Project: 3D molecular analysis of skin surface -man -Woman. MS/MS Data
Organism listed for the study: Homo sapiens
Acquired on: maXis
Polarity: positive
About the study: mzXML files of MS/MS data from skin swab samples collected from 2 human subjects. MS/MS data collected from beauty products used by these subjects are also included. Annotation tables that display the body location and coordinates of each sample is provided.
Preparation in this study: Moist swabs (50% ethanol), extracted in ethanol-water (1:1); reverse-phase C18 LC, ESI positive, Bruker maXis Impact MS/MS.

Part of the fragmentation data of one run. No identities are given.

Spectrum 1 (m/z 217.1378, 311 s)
128.990	79
158.010	100
173.009	59
215.089	89
215.184	26

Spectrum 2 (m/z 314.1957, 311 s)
90.964	72
135.004	94
146.941	59
211.205	63
231.046	57
254.248	55
294.275	100
297.754	57
307.261	70
308.112	65

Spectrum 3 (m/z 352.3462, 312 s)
195.121	78
200.911	64
207.152	100
215.178	69
218.171	62
289.172	77
319.176	66
331.304	58
335.339	64
350.161	70

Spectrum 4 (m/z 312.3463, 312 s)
131.078	80
151.984	77
206.151	62
211.065	78
218.189	63
242.174	92
269.123	62
269.195	83
276.289	100
294.280	82

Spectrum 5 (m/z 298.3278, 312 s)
123.115	20
151.129	21
239.173	23
256.971	26
257.247	42
263.263	22
275.261	39
279.154	23
280.264	100
281.267	27

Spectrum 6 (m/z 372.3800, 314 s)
151.107	45
168.073	44
173.088	43
253.214	100
254.221	74
260.954	46
348.202	39
361.125	62
369.786	41
370.293	58

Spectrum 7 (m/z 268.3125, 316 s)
128.138	42
136.963	59
207.135	100
225.040	72
233.220	48
238.248	48
248.190	25
249.219	67
250.250	64
251.240	56

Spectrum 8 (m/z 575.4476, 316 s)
227.129	65
245.144	38
366.945	27
369.228	36
387.238	100
415.230	42
521.352	43
539.308	30
557.329	54
558.352	31

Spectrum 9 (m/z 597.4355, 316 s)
107.083	86
138.085	84
307.187	86
392.303	81
395.335	81
499.026	90
552.342	77
565.291	88
594.307	84
595.342	100

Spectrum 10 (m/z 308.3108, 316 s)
134.997	71
201.956	81
204.956	81
221.114	84
227.056	100
249.015	69
251.167	86
263.199	79
281.019	88
291.151	69

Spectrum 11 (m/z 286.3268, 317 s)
106.048	6
184.170	4
197.183	5
228.113	4
238.253	15
239.260	5
250.251	5
268.264	100
269.266	20
270.268	6

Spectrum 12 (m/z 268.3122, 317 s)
140.049	100
159.125	77
223.089	82
225.189	56
229.073	82
238.258	75
239.037	61
249.184	60
250.250	84
251.236	75

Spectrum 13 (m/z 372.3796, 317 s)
102.088	3
115.074	3
127.079	3
212.212	4
227.131	3
253.215	13
268.263	100
269.266	29
270.266	4
350.657	3

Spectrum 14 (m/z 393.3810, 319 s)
184.054	71
235.166	80
263.990	73
269.270	64
283.177	87
370.138	67
377.706	64
390.799	60
391.261	66
391.318	100

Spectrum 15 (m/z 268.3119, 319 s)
117.997	85
126.087	82
205.138	84
211.207	85
214.138	77
214.254	100
221.138	77
222.979	95
250.153	82
268.311	74

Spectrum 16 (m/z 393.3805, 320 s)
149.025	58
153.058	97
174.925	71
183.992	100
268.265	71
310.064	65
335.314	100
347.178	61
372.730	72
391.216	80

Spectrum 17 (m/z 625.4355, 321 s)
203.026	46
209.991	42
211.086	56
241.125	45
261.031	47
279.230	42
303.145	48
396.907	46
437.202	100
623.336	51

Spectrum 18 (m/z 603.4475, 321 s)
97.102	26
125.093	23
227.123	51
397.220	47
415.231	100
416.237	76
567.315	60
568.314	24
585.326	54
586.337	54

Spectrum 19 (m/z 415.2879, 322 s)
91.057	9
117.066	10
119.084	100
120.087	14
129.061	9
135.081	9
171.135	10
279.204	10
311.151	12
355.120	9

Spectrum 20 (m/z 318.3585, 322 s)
104.997	37
107.081	30
109.104	28
245.084	27
282.279	100
282.318	32
286.081	30
300.290	50
316.224	40
316.312	65

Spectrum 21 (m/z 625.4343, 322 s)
275.202	91
317.231	100
345.101	79
353.146	95
354.209	86
413.144	90
413.253	86
424.881	74
504.767	74
533.695	79

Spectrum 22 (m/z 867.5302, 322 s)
233.083	18
263.083	18
438.194	29
451.213	17
453.171	100
454.171	31
455.171	41
456.172	20
802.951	18
846.216	17

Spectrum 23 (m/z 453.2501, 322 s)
125.097	74
193.875	52
201.041	67
209.038	75
209.145	61
231.098	56
365.935	52
413.261	54
451.268	100
451.746	53

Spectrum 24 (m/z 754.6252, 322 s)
224.113	16
234.077	17
268.268	16
337.234	16
419.240	16
437.193	100
438.193	57
479.195	15
584.348	17
682.155	16

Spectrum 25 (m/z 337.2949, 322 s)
149.055	51
168.073	65
222.089	52
283.077	52
310.765	100
319.272	54
321.244	62
334.266	54
335.084	56
335.223	96

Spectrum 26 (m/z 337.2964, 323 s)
105.063	37
177.127	42
212.136	37
264.265	47
269.159	48
277.090	43
319.229	38
321.227	42
335.221	100
337.297	38

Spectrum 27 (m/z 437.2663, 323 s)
94.054	82
144.860	73
159.078	82
209.044	100
368.177	71
369.251	69
403.131	76
434.242	80
435.209	73
435.282	69

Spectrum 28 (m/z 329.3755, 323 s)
107.964	18
135.002	16
191.178	16
217.156	13
262.941	13
268.260	100
269.259	34
270.241	15
284.991	14
286.276	18

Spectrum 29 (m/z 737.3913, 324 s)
171.115	72
304.962	74
337.105	75
358.212	83
388.171	69
473.298	69
584.251	71
659.036	100
675.281	69
690.275	82

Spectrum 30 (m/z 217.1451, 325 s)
92.896	61
110.976	94
135.055	37
148.113	76
149.945	100
215.056	94
215.091	37
217.141	88
